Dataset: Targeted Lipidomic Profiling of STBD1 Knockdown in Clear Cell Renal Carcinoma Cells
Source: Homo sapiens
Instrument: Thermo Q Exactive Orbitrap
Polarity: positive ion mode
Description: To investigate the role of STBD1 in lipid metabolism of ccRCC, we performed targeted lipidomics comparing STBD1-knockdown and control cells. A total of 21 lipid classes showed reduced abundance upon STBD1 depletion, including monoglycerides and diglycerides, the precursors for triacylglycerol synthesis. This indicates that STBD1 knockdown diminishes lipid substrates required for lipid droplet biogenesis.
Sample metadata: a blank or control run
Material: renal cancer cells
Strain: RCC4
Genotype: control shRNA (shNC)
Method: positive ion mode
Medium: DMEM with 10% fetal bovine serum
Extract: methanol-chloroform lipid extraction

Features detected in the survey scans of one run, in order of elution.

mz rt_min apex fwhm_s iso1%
820.6209 10.90 1.4e5 13 42
782.6040 10.90 1.4e5 11 43
1578.1432 10.90 1.2e5 8 78
677.6925 10.90 9.1e4 6 -
640.5661 10.90 4.0e4 6 -
366.1395 10.90 3.6e4 8 -
722.5293 10.90 3.6e4 14 -
733.7505 10.90 3.4e4 19 -
271.1903 10.90 2.9e4 31 -
279.0934 10.90 2.4e4 32 -
442.4010 10.90 2.4e4 19 -
787.5286 10.90 2.4e4 8 -
217.1950 10.90 2.1e4 50 -
765.7771 10.90 2.0e4 9 -
756.5499 10.90 2.0e4 8 -
307.1900 10.90 1.9e4 13 -
202.1074 10.90 1.8e4 48 -
675.6596 10.90 1.8e4 13 -
858.5215 10.93 2.4e5 9 45
840.6490 10.93 2.2e5 13 53
1514.1141 10.93 1.6e5 6 91
1492.1310 10.93 1.6e5 6 86
1558.0783 10.93 1.5e5 6 78
794.5667 10.93 1.3e5 11 53
614.5490 10.93 1.3e5 6 -
563.4437 10.93 1.3e5 11 43
1536.0959 10.93 1.2e5 6 86
847.6899 10.93 1.0e5 8 -
776.6196 10.93 9.8e4 11 46
926.5094 10.93 9.8e4 11 57
862.6300 10.93 8.9e4 9 62
848.4927 10.93 7.8e4 9 48
852.5042 10.93 7.2e4 9 50
787.6701 10.93 7.2e4 10 -
369.3516 10.93 6.7e4 11 -
846.6354 10.93 6.3e4 11 50
824.6537 10.93 6.2e4 24 -
784.5245 10.93 6.1e4 8 -
665.5356 10.93 5.4e4 9 -
665.5090 10.93 5.3e4 6 -
738.5416 10.93 4.7e4 11 -
681.4844 10.93 4.2e4 11 -
830.5232 10.93 4.1e4 8 -
920.4923 10.93 4.1e4 9 -
806.5080 10.93 3.7e4 6 -
707.7979 10.93 3.7e4 6 -
888.5036 10.93 3.7e4 6 -
875.5113 10.93 3.6e4 11 -
786.6378 10.93 3.5e4 24 -
459.2492 10.93 3.2e4 29 -
910.4884 10.93 2.7e4 11 -
884.5362 10.93 2.4e4 21 -
490.4469 10.93 2.3e4 27 -
255.1589 10.93 2.3e4 62 -
429.4054 10.93 2.1e4 76 -
984.4677 10.93 2.1e4 10 -
229.1072 10.93 2.0e4 26 -
313.2009 10.93 1.7e4 14 -
716.5593 10.96 2.2e5 10 47
796.5831 10.96 8.5e4 10 -
761.6547 10.96 8.0e4 10 53
980.7012 10.96 7.9e4 6 -
816.5494 10.96 6.5e4 14 47
783.6362 10.96 6.4e4 6 -
473.2652 10.96 4.4e4 27 -
916.4801 10.96 4.1e4 11 -
535.5928 10.96 3.7e4 5 -
994.4974 10.96 3.6e4 14 -
723.5319 10.96 2.9e4 17 -
631.5663 10.96 2.8e4 13 -
612.5931 10.96 2.3e4 37 -
623.5018 10.96 1.9e4 11 -
1265.8475 10.98 4.0e5 8 75
1287.8303 10.98 3.0e5 6 70
1309.8125 10.98 1.0e5 6 65
808.6674 10.98 9.3e4 11 36
632.6346 10.98 9.0e4 10 -
812.7012 10.98 7.5e4 6 -
1247.8383 10.98 6.1e4 6 -
794.6867 10.98 6.0e4 8 -
806.8196 10.98 5.8e4 36 71
536.6138 10.98 4.2e4 6 -
790.6558 10.98 3.8e4 6 -
647.5018 10.98 3.1e4 8 -
662.6065 11.01 1.2e5 6 48
561.6090 11.01 3.1e4 6 -
662.6932 11.04 6.4e4 11 52
577.4808 11.04 3.6e4 6 -
624.6473 11.04 2.8e4 11 -
599.4916 11.06 5.3e4 13 75
454.9229 11.06 4.5e4 6 -
673.5146 11.06 2.4e4 6 -
609.5346 11.09 4.1e5 8 -
1198.0922 11.09 3.8e5 6 77
678.5280 11.09 1.6e5 6 46
605.5855 11.09 1.4e5 6 -
799.6718 11.09 1.0e5 10 43
668.4995 11.09 8.1e4 6 -
848.6539 11.09 5.7e4 20 46
570.5486 11.09 5.1e4 6 -
